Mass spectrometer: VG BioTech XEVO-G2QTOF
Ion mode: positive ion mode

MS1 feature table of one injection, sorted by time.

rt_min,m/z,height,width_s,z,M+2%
6.16,593.231,1.5e2,3,-,-
6.16,107.084,1.4e2,3,-,-
6.16,149.931,1.4e2,3,-,-
6.16,541.220,1.3e2,3,-,-
6.17,689.345,3.9e2,4,-,-
6.17,303.232,3.2e2,9,-,-
6.17,405.285,2.3e2,4,-,-
6.17,709.377,2.0e2,4,-,-
6.17,621.377,1.8e2,8,-,-
6.17,397.120,1.6e2,3,-,-
6.17,708.367,1.2e2,4,-,-
6.17,219.173,1.1e2,4,-,-
6.18,426.315,3.7e2,6,-,-
6.18,691.362,2.2e2,8,-,-
6.18,485.250,2.1e2,7,-,-
6.18,443.322,2.0e2,3,-,-
6.19,459.312,4.3e2,7,-,-
6.19,271.245,1.8e2,4,-,-
6.19,505.222,1.5e2,4,-,-
6.19,381.129,1.4e2,2,-,-
6.19,533.230,4.8e2,4,-,-
6.19,437.269,4.6e2,7,-,-
6.19,517.231,3.9e2,6,-,-
6.19,912.471,2.4e2,4,-,-
6.19,511.201,1.5e2,5,-,-
6.19,550.278,1.3e2,6,-,-
6.20,301.217,6.5e2,7,-,-
6.20,690.377,5.2e2,5,-,-
6.20,550.220,4.1e2,5,-,-
6.20,549.266,4.0e2,4,-,-
6.20,537.249,4.0e2,7,-,-
6.20,269.193,2.5e2,5,-,-
6.20,570.261,1.8e2,8,-,-
6.20,175.149,1.5e2,8,-,-
6.21,1121.475,4.1e2,5,-,-
6.21,1042.542,3.1e2,4,-,-
6.21,1023.500,2.3e2,4,-,-
6.21,423.300,2.3e2,6,-,-
6.21,408.298,1.9e2,7,-,-
6.21,608.289,1.6e2,12,-,-
6.21,217.193,1.5e2,6,-,-
6.22,425.163,4.2e2,6,-,-
6.22,515.212,3.4e2,5,-,-
6.22,367.164,2.4e2,6,-,-
6.22,607.200,2.4e2,6,-,-
6.22,425.263,2.3e2,10,-,-
6.22,454.259,2.0e2,5,-,-
6.22,270.228,1.4e2,9,-,-
6.22,255.191,1.3e2,6,-,-
6.26,1059.528,5.8e2,5,-,-
6.26,472.271,5.5e2,6,-,-
6.26,365.142,4.5e2,5,-,-
6.26,586.274,3.8e2,5,-,-
6.26,614.298,3.5e2,6,1,-
6.26,436.251,2.9e2,5,-,-
6.26,640.301,1.8e2,9,-,-
6.26,191.139,1.8e2,11,-,-
6.26,107.087,1.4e2,7,-,-
6.28,267.178,4.1e2,6,-,-
6.28,363.134,2.8e2,6,-,-
6.28,95.084,1.3e2,5,-,-
6.28,251.179,1.2e2,10,-,-
6.29,547.208,5.7e2,4,-,-
6.29,671.347,3.4e2,3,-,-
6.29,429.344,3.3e2,4,-,-
6.29,241.216,3.3e2,3,-,-
6.29,489.270,3.0e2,6,-,-
6.29,449.230,2.6e2,6,1,-
6.29,1056.504,2.3e2,6,-,-
6.29,330.247,1.8e2,3,-,-
6.29,375.301,1.6e2,2,-,-
6.29,431.213,1.3e2,4,-,-
6.29,265.168,1.3e2,6,-,-
6.29,205.194,1.2e2,6,-,-
6.29,393.316,4.9e2,6,-,-
6.29,567.226,4.5e2,3,-,-
6.29,733.358,3.2e2,4,-,-
6.29,469.265,2.4e2,9,-,-
6.29,451.249,2.3e2,7,-,-
6.29,121.100,1.3e2,6,-,-
6.29,188.957,1.2e2,4,-,-
6.30,677.385,4.3e2,3,-,-
6.30,439.285,4.2e2,8,-,-
6.30,437.261,3.7e2,8,-,-
6.30,659.376,2.7e2,3,-,-
6.30,449.238,2.7e2,4,-,-
6.30,553.301,1.5e2,4,-,-
6.30,483.236,1.3e2,4,-,-
6.31,536.236,4.3e2,8,1,-
6.31,671.331,3.4e2,2,-,-
6.31,734.360,2.5e2,2,-,-
6.31,689.345,1.6e2,2,-,-
6.31,223.203,1.6e2,4,-,-
6.31,409.268,1.5e2,3,-,-
6.31,672.362,1.2e2,4,-,-
6.32,429.336,6.1e2,1,-,-
6.32,363.121,3.4e2,4,-,-
6.32,733.372,2.2e2,3,-,-
6.32,609.266,1.7e2,2,-,-
6.32,752.422,1.4e2,3,-,-
6.32,257.191,1.4e2,7,-,-
6.32,531.190,1.3e2,3,-,-
6.32,421.267,1.2e2,3,-,-
6.32,147.117,1.2e2,9,-,-
6.32,421.273,3.1e2,3,-,-
6.32,550.233,1.8e2,8,-,-
6.32,90.505,1.2e2,10,-,-
6.33,505.181,3.1e2,2,-,-
6.33,163.037,1.8e2,3,-,-
6.33,473.292,3.0e2,2,-,-
6.33,409.306,2.9e2,2,-,-
6.33,1105.590,2.0e2,7,-,-
6.33,544.220,2.0e2,3,-,-
6.33,433.232,1.4e2,2,-,-
6.33,271.246,1.3e2,6,-,-
6.33,489.269,1.1e2,2,-,-
6.34,506.318,3.7e2,1,-,-
6.34,751.431,2.6e2,3,-,-
6.34,708.355,2.3e2,3,-,-
6.34,169.980,1.7e2,2,-,-
6.34,544.229,1.6e2,3,-,-
6.34,509.184,5.5e2,3,1,-
6.34,455.272,4.7e2,6,-,-
6.34,111.519,1.4e2,6,-,-
6.34,186.954,1.2e2,10,-,-
6.34,527.249,2.2e2,5,-,-
6.34,424.297,1.4e2,1,-,-
6.35,142.121,2.7e2,3,-,-
6.35,751.415,2.7e2,3,-,-
6.35,109.101,2.2e2,5,-,-
6.35,184.983,2.1e2,11,-,-
6.35,456.293,2.1e2,1,-,-
6.35,130.049,1.9e2,4,-,-
6.35,439.295,1.7e2,5,-,-
6.35,327.239,1.6e2,4,-,-
6.35,509.158,1.4e2,4,-,-
6.36,301.212,3.6e2,6,-,-
6.36,407.293,1.8e2,6,-,-
6.36,171.134,1.3e2,2,-,-
6.36,423.278,1.2e2,6,-,-
6.36,967.656,1.2e2,7,-,-
6.36,572.253,1.2e2,3,-,-
6.36,506.311,5.0e2,4,-,-
6.36,231.052,2.6e2,5,-,-
6.36,301.220,2.6e2,3,-,-
6.36,527.223,1.8e2,7,-,-
6.36,94.045,1.4e2,6,-,-
6.37,613.298,4.8e2,4,-,-
6.41,435.258,3.4e2,5,-,-
6.41,1011.484,3.4e2,5,-,-
6.41,975.514,2.5e2,6,-,-
6.41,1018.575,2.2e2,2,-,-
6.41,427.321,1.4e2,6,-,-
6.41,365.146,1.2e2,6,-,-
6.42,433.240,5.4e2,6,-,-
6.42,525.222,4.6e2,6,-,-
6.42,530.312,4.5e2,6,-,-
6.42,167.071,4.0e2,2,-,-
6.42,283.167,3.4e2,5,-,-
6.42,608.286,1.5e2,9,-,-
6.42,389.255,1.4e2,3,-,-
6.43,209.154,1.2e2,3,-,-
6.44,423.300,1.9e2,1,-,-
6.44,534.335,1.6e2,3,-,-
6.44,759.288,1.5e2,5,-,-
6.44,233.190,1.2e2,2,-,-
6.45,287.236,5.1e2,8,-,-
6.45,153.126,3.0e2,10,-,-
6.45,709.378,2.0e2,3,-,-
6.45,568.229,1.5e2,4,-,-
6.45,557.330,1.5e2,4,-,-
6.45,590.279,1.5e2,6,-,-
6.45,690.360,1.2e2,2,-,-
6.45,177.054,4.2e2,6,-,-
6.45,443.318,3.4e2,3,-,-
6.45,609.280,2.8e2,2,-,-
6.45,535.292,2.4e2,5,-,-
6.45,741.257,1.4e2,1,-,-
6.46,759.267,5.2e2,2,-,-
6.46,530.303,2.5e2,1,-,-
6.46,417.234,1.8e2,1,-,-
6.46,442.303,1.8e2,3,-,-
6.46,128.951,1.5e2,5,-,-
6.46,423.287,5.3e2,2,-,-
6.46,625.250,3.5e2,3,-,-
6.46,425.310,3.0e2,3,-,-
6.46,90.504,2.4e2,1,-,-
6.46,551.245,1.3e2,6,-,-
6.46,139.987,1.2e2,1,-,-
6.46,440.281,3.3e2,1,-,-
6.46,255.212,1.9e2,4,-,-
6.46,1105.749,1.6e2,1,-,-
6.46,437.263,1.2e2,2,-,-
6.47,609.267,2.8e2,5,-,-
6.47,625.277,2.0e2,3,-,-
6.47,142.122,1.8e2,3,-,-
6.47,158.004,1.4e2,3,-,-
6.47,185.155,1.2e2,3,-,-
6.47,441.300,5.4e2,4,-,-
6.47,533.347,1.5e2,2,-,-
6.48,90.507,2.3e2,2,-,-
6.48,1106.172,1.6e2,2,-,-
6.48,705.351,4.1e2,3,-,-
6.48,110.020,2.4e2,9,-,-
6.48,759.283,2.0e2,2,-,-
6.48,199.182,1.2e2,1,-,-
6.49,231.044,2.0e2,2,-,-
6.49,367.334,1.1e2,3,-,-
6.49,224.168,2.4e2,3,-,-
6.49,765.381,1.9e2,2,-,-
6.49,803.317,1.8e2,2,-,-
6.49,705.327,1.3e2,2,-,-
6.49,433.227,1.2e2,3,-,-
6.49,112.520,1.2e2,9,-,-
6.49,171.993,1.6e2,9,-,-
6.49,765.350,1.6e2,6,-,-
6.50,457.292,6.8e2,3,1,-
6.50,782.395,2.4e2,3,-,-
6.50,231.050,2.3e2,3,-,-
6.50,706.347,1.9e2,3,-,-
6.50,127.038,1.8e2,4,-,-
6.50,967.532,1.6e2,6,-,-
6.50,442.311,1.5e2,2,-,-
6.50,443.315,5.0e2,5,1,-
6.50,407.291,2.7e2,8,-,-
6.50,246.150,2.0e2,3,-,-
6.50,467.239,1.4e2,1,-,-
6.50,707.365,1.3e2,3,-,-
6.50,109.101,1.2e2,6,-,-
6.51,751.390,2.5e2,4,-,-
6.51,533.332,1.2e2,4,-,-
6.52,691.367,4.5e2,4,1,-
6.52,457.310,2.2e2,4,-,-
6.52,789.339,1.8e2,3,-,-
6.52,293.189,6.1e2,4,-,-
6.52,534.339,2.6e2,4,-,-
6.52,455.279,1.7e2,7,-,-
6.52,528.241,1.5e2,3,-,-
6.52,1108.467,1.5e2,4,-,-
6.52,359.243,1.1e2,4,-,-
6.55,142.123,2.1e2,4,-,-
6.55,527.243,1.9e2,5,-,-
6.55,525.253,1.9e2,4,-,-
6.55,143.070,1.7e2,4,-,-
6.56,488.288,3.3e2,3,-,-
6.56,525.279,2.7e2,4,-,-
6.56,209.153,1.3e2,4,-,-
6.56,487.275,2.1e2,5,-,-
6.56,203.177,1.6e2,1,-,-
6.57,283.171,2.9e2,5,-,-
6.57,433.237,2.2e2,4,-,-
6.57,487.267,1.8e2,4,-,-
6.57,294.194,1.4e2,4,-,-
6.57,443.302,1.3e2,4,-,-
6.57,158.000,1.2e2,2,-,-
6.57,425.312,2.8e2,2,-,-
6.57,277.211,1.5e2,5,-,-
6.57,311.220,1.2e2,3,-,-
6.57,611.164,2.1e2,4,-,-
6.57,534.351,2.1e2,7,-,-
6.57,111.520,1.6e2,4,-,-
6.57,525.223,1.6e2,3,-,-
6.57,609.276,1.5e2,5,-,-
6.57,505.286,1.2e2,2,-,-
6.58,90.505,2.0e2,2,-,-
6.58,213.149,1.6e2,2,-,-
6.58,295.231,1.7e2,4,-,-
6.58,223.988,1.4e2,2,-,-
6.58,1106.039,1.3e2,3,-,-
6.58,183.138,1.3e2,1,-,-
6.59,433.224,2.0e2,5,-,-
6.59,112.518,1.6e2,2,-,-
6.59,365.135,2.3e2,5,-,-
6.59,139.111,1.5e2,2,-,-
6.60,608.287,2.1e2,3,-,-
6.60,139.987,1.7e2,3,-,-
6.60,455.280,1.6e2,4,-,-
6.60,130.962,1.3e2,2,-,-
6.60,111.523,1.7e2,1,-,-
6.61,609.266,2.3e2,3,-,-
6.61,184.986,2.2e2,3,-,-
6.61,483.267,1.5e2,2,-,-
6.61,509.181,2.4e2,4,-,-
6.61,608.297,1.2e2,4,-,-
6.62,529.194,3.1e2,4,-,-
6.62,549.149,2.0e2,2,-,-
6.62,163.039,1.8e2,4,-,-
6.62,437.267,1.3e2,3,-,-
6.63,511.202,3.1e2,3,1,-
6.63,110.019,2.9e2,2,-,-
6.63,241.195,2.1e2,4,-,-
6.63,495.201,1.8e2,2,-,-
6.63,564.357,1.8e2,2,-,-
6.63,423.288,1.5e2,3,-,-
6.63,469.258,5.2e2,5,1,-
6.63,472.279,4.2e2,3,-,-
6.63,333.087,2.6e2,4,2,-
6.63,267.172,2.5e2,3,-,-
6.63,528.235,1.3e2,3,-,-
6.63,567.225,1.1e2,2,-,-
6.64,565.147,2.1e2,3,-,-
6.65,259.206,5.6e2,4,-,-
6.65,293.190,5.0e2,3,-,-
6.65,451.249,4.4e2,8,-,-
6.65,453.255,3.9e2,6,1,-
6.65,534.342,2.7e2,2,-,-
6.65,610.266,2.5e2,2,-,-
6.65,453.277,2.0e2,5,-,-
6.65,293.219,1.2e2,3,-,-
6.65,130.048,1.2e2,3,-,-
6.65,435.255,6.6e2,3,-,-
6.65,551.234,5.1e2,2,-,-
6.65,533.218,4.6e2,5,-,-
6.65,142.120,2.6e2,4,-,-
6.65,201.164,2.0e2,2,-,-
6.65,265.165,1.6e2,3,-,-
6.65,90.507,1.6e2,3,-,-
6.65,553.245,1.3e2,4,-,-
6.66,533.226,4.4e2,4,-,-
6.66,130.965,1.7e2,8,-,-
6.66,588.332,1.6e2,5,-,-
6.66,534.335,1.3e2,5,-,-
6.67,469.252,4.9e2,6,-,-
6.67,149.131,1.8e2,5,-,-
6.67,265.153,1.7e2,6,-,-
6.67,610.286,1.7e2,7,-,-
6.67,351.231,1.6e2,6,-,-
6.67,611.167,1.6e2,4,-,-
6.67,171.144,1.5e2,4,-,-
6.67,452.248,1.4e2,6,-,-
6.67,269.225,4.6e2,5,-,-
6.67,177.054,3.1e2,4,-,-
6.67,569.237,2.4e2,3,-,-
6.67,611.265,2.0e2,4,-,-
6.67,139.109,1.9e2,5,-,-
6.67,121.102,1.9e2,2,-,-
6.67,593.307,1.7e2,3,-,-
6.67,147.117,1.6e2,6,-,-
6.67,109.101,1.4e2,2,-,-
6.67,468.245,1.2e2,4,-,-
6.68,616.373,2.6e2,4,-,-
6.68,293.210,2.1e2,6,-,-
6.68,552.237,1.8e2,3,-,-
6.68,1105.735,1.4e2,9,-,-
6.68,381.139,1.3e2,3,-,-
6.68,439.269,1.2e2,5,-,-
6.68,269.220,2.2e2,5,-,-
6.68,1076.583,1.5e2,4,-,-
6.68,532.333,1.4e2,6,-,-
6.68,135.117,1.3e2,3,-,-
6.71,487.271,4.4e2,4,-,-
6.71,532.326,3.7e2,5,-,-
6.71,794.424,2.7e2,4,-,-
6.71,267.171,2.0e2,3,-,-
6.72,788.339,3.5e2,4,-,-
6.72,787.356,2.8e2,4,-,-
6.72,406.287,2.4e2,3,-,-
6.72,437.274,1.5e2,5,-,-
6.73,405.274,6.7e2,4,-,-
6.73,441.297,4.4e2,5,-,-
6.74,767.418,3.9e2,1,-,-
6.74,411.328,2.0e2,3,-,-
6.74,111.520,1.9e2,7,-,-
6.75,184.984,2.4e2,8,-,-
6.75,535.235,2.0e2,3,-,-
6.75,303.226,1.5e2,4,-,-
6.76,487.258,2.3e2,3,-,-
6.76,217.189,1.5e2,3,-,-
6.76,608.292,1.4e2,5,-,-
6.76,139.989,1.2e2,2,-,-
6.77,112.518,1.5e2,5,-,-
6.77,241.180,1.4e2,2,-,-
6.77,123.078,1.3e2,8,-,-
6.77,548.326,2.5e2,1,-,-
6.77,609.288,1.5e2,1,-,-
6.77,223.994,1.4e2,2,-,-
6.78,527.199,2.5e2,3,-,-
6.78,151.147,1.6e2,3,-,-
6.78,485.261,3.7e2,2,-,-
6.78,541.217,2.5e2,5,-,-
6.78,509.238,1.8e2,3,-,-
6.78,169.977,1.8e2,21,-,-
6.78,177.055,1.6e2,3,-,-
6.79,231.050,3.7e2,3,-,-
6.79,127.038,2.2e2,8,-,-
6.79,432.224,2.1e2,4,-,-
6.79,610.274,1.4e2,2,-,-
6.79,454.268,1.8e2,3,-,-
6.79,413.209,1.6e2,2,-,-
6.79,153.126,1.5e2,12,-,-
6.79,292.605,1.2e2,3,-,-
6.80,487.272,3.1e2,4,-,-
6.80,504.288,2.2e2,3,-,-
6.80,130.966,1.4e2,5,-,-
6.80,217.201,1.3e2,3,-,-
6.80,1006.547,1.2e2,2,-,-
6.81,128.949,2.9e2,2,-,-
6.81,442.306,1.6e2,3,-,-
6.81,149.930,1.2e2,4,-,-
6.81,405.282,2.4e2,4,-,-
